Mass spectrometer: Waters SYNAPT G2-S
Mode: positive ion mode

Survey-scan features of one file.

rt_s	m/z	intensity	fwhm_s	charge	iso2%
601	372.345	1.5e3	7	-	-
601	508.372	1.4e3	5	-	-
601	705.485	1.1e3	6	-	-
601	272.293	1.0e3	7	-	-
602	276.267	5.9e3	7	1	-
602	471.283	4.4e3	7	-	-
602	443.230	3.4e3	7	-	-
602	509.320	3.3e3	7	1	-
602	318.313	3.3e3	7	-	-
602	346.345	2.6e3	10	-	-
602	332.680	2.6e3	4	3	-
602	332.757	2.4e3	5	-	-
602	304.920	2.3e3	7	-	-
602	304.859	2.0e3	6	-	-
602	332.808	1.7e3	6	-	-
602	366.289	1.7e3	6	-	-
602	332.864	1.6e3	5	-	-
602	523.336	1.5e3	11	-	-
602	330.313	1.4e3	5	-	-
602	302.282	1.3e3	7	-	-
602	672.533	1.2e3	6	-	-
602	791.548	1.0e3	8	-	-
602	433.327	9.4e2	4	-	-
602	316.298	9.1e2	8	-	-
603	284.329	6.3e3	10	1	-
603	1027.639	4.3e3	9	1	62
603	447.343	3.0e3	6	-	-
603	248.236	2.9e3	8	-	-
603	821.337	2.5e3	6	-	-
603	469.325	2.1e3	5	-	-
603	228.267	1.7e3	9	-	-
603	465.333	1.7e3	9	-	-
603	904.643	1.3e3	8	-	-
604	537.351	7.2e3	6	1	-
604	402.406	7.1e3	8	1	-
604	569.361	4.0e3	6	-	-
604	400.376	3.4e3	10	-	-
604	408.360	3.1e3	6	-	-
604	478.318	2.8e3	7	1	-
604	499.315	2.2e3	8	-	-
604	444.401	2.0e3	5	-	-
604	701.568	1.8e3	8	-	-
604	536.404	1.8e3	5	-	-
604	722.545	1.6e3	8	-	-
604	751.566	1.6e3	7	-	-
604	693.524	1.3e3	8	-	-
605	735.510	4.3e3	11	1	-
605	707.480	3.7e3	12	-	-
605	763.541	3.3e3	7	-	-
605	686.550	3.1e3	20	1	-
605	1188.424	2.7e3	4	1	-
605	563.402	2.5e3	4	-	-
605	242.282	2.5e3	5	-	-
605	409.380	2.5e3	7	-	-
605	1081.254	2.4e3	5	1	-
605	679.450	2.2e3	9	-	-
605	900.648	2.1e3	7	-	-
605	332.951	1.9e3	7	-	-
605	516.421	1.8e3	5	-	-
605	693.466	1.8e3	12	-	-
605	214.252	1.5e3	4	-	-
606	312.360	9.6e3	9	1	-
606	565.382	5.7e3	7	1	-
606	749.526	3.6e3	12	1	-
606	564.431	3.3e3	5	-	-
606	547.397	3.0e3	8	-	-
606	425.374	2.9e3	4	-	-
606	372.241	2.9e3	6	-	-
606	923.203	2.6e3	8	1	-
606	430.437	2.3e3	7	-	-
606	519.135	1.8e3	6	-	-
606	374.376	1.6e3	7	-	-
608	369.382	5.3e3	11	1	-
608	992.731	4.9e3	25	1	-
608	314.340	4.8e3	9	-	-
608	603.434	4.5e3	9	1	-
608	902.274	4.3e3	9	1	-
608	728.596	4.2e3	41	1	-
608	577.419	4.0e3	9	-	-
608	565.418	3.7e3	10	-	-
608	777.556	3.3e3	11	-	-
608	396.417	2.3e3	6	-	-
608	751.472	2.2e3	8	-	-
608	1033.756	2.0e3	7	-	-
608	705.464	1.8e3	11	-	-
608	157.169	1.6e3	13	-	-
609	701.404	8.1e3	8	1	-
609	591.433	5.2e3	9	1	-
609	689.474	4.2e3	9	-	-
609	366.407	4.0e3	9	-	-
609	759.566	3.6e3	9	-	-
609	700.566	3.6e3	17	-	-
609	617.449	3.1e3	7	-	-
609	792.598	2.8e3	6	-	-
609	473.396	2.7e3	6	-	-
609	715.490	2.1e3	7	-	-
609	906.647	1.6e3	8	-	-
610	355.068	9.6e3	51	-	-
610	605.449	8.4e3	9	1	-
610	285.241	7.8e3	8	-	-
610	717.505	7.0e3	11	1	-
610	677.469	5.9e3	10	1	-
610	579.433	5.5e3	9	1	-
610	469.350	5.1e3	81	1	-
610	619.465	5.0e3	9	1	-
610	744.558	3.8e3	10	-	-
610	756.628	3.7e3	14	1	-
610	397.379	3.3e3	13	-	-
610	573.483	3.2e3	4	-	-
610	653.432	2.6e3	8	-	-
610	1016.671	2.6e3	11	-	-
610	639.418	2.5e3	8	-	-
610	657.480	2.4e3	7	-	-
610	577.122	2.4e3	6	-	-
610	511.396	2.3e3	11	-	-
610	562.488	2.2e3	5	-	-
610	779.500	2.2e3	7	-	-
610	716.518	2.2e3	12	-	-
610	593.341	2.1e3	7	-	-
610	1020.683	2.1e3	9	-	-
610	442.322	2.0e3	10	-	-
610	984.710	2.0e3	7	-	-
610	386.397	1.7e3	5	-	-
611	691.485	9.6e3	13	1	39
611	510.308	6.9e3	8	1	-
611	593.449	6.3e3	11	1	-
611	703.494	6.3e3	10	1	-
611	714.582	6.0e3	20	1	-
611	631.466	5.6e3	9	1	-
611	483.364	5.2e3	14	1	-
611	667.450	4.5e3	9	-	-
611	971.650	4.1e3	10	1	-
611	893.654	3.8e3	16	1	-
611	607.387	3.4e3	8	1	-
611	325.272	3.4e3	9	-	-
611	652.546	3.2e3	11	-	-
611	758.565	3.1e3	11	-	-
611	537.530	3.1e3	8	-	-
611	666.560	3.0e3	8	-	-
611	784.659	2.9e3	9	-	-
611	735.539	2.8e3	8	-	-
611	765.484	2.8e3	9	-	-
611	729.510	2.7e3	11	-	-
611	764.548	2.7e3	9	-	-
611	593.414	2.7e3	10	-	-
611	965.708	2.5e3	5	-	-
611	679.557	2.5e3	4	-	-
611	525.475	2.5e3	7	-	-
611	681.465	2.4e3	7	-	-
611	610.537	2.4e3	4	-	-
611	805.589	2.4e3	7	-	-
611	619.519	2.3e3	11	-	-
611	1019.777	2.2e3	6	-	-
611	682.557	2.2e3	6	-	-
611	740.599	2.2e3	8	-	-
611	696.193	2.2e3	5	-	-
611	891.638	2.1e3	12	-	-
611	602.518	2.0e3	6	-	-
611	730.541	2.0e3	11	-	-
611	793.518	2.0e3	10	-	-
611	337.271	1.9e3	6	-	-
611	621.374	1.8e3	12	-	-
611	690.503	1.8e3	8	-	-
612	745.537	7.6e3	11	1	-
612	607.464	7.2e3	11	1	-
612	720.518	6.7e3	15	-	-
612	896.654	5.4e3	11	1	-
612	621.444	5.2e3	11	1	-
612	428.422	5.1e3	7	-	-
612	656.539	4.3e3	11	-	-
612	975.723	4.0e3	9	-	-
612	743.518	3.5e3	8	-	-
612	693.573	3.0e3	6	-	-
612	394.438	3.0e3	6	-	-
612	908.654	2.9e3	8	-	-
612	888.636	2.6e3	9	-	-
612	539.491	2.6e3	7	-	-
612	770.644	2.6e3	10	-	-
612	659.496	2.6e3	8	-	-
612	812.690	2.4e3	10	-	-
612	497.379	2.3e3	9	-	-
613	936.743	9.4e3	9	1	-
613	327.287	8.5e3	11	1	-
613	670.556	6.5e3	8	1	-
613	633.479	6.0e3	9	1	-
613	646.520	5.4e3	8	-	-
613	664.583	5.4e3	14	1	-
613	341.016	5.2e3	18	-	-
613	680.576	5.0e3	11	-	-
613	589.514	4.3e3	9	1	-
613	600.515	4.1e3	10	-	-
613	696.572	4.0e3	9	1	-
613	707.585	3.9e3	11	-	-
613	621.480	3.8e3	12	-	-
613	694.591	3.5e3	6	-	-
613	591.490	2.5e3	5	-	-
613	989.718	2.4e3	5	-	-
613	282.277	2.3e3	9	-	-
614	684.571	8.6e3	10	1	-
614	429.086	7.7e3	35	1	29
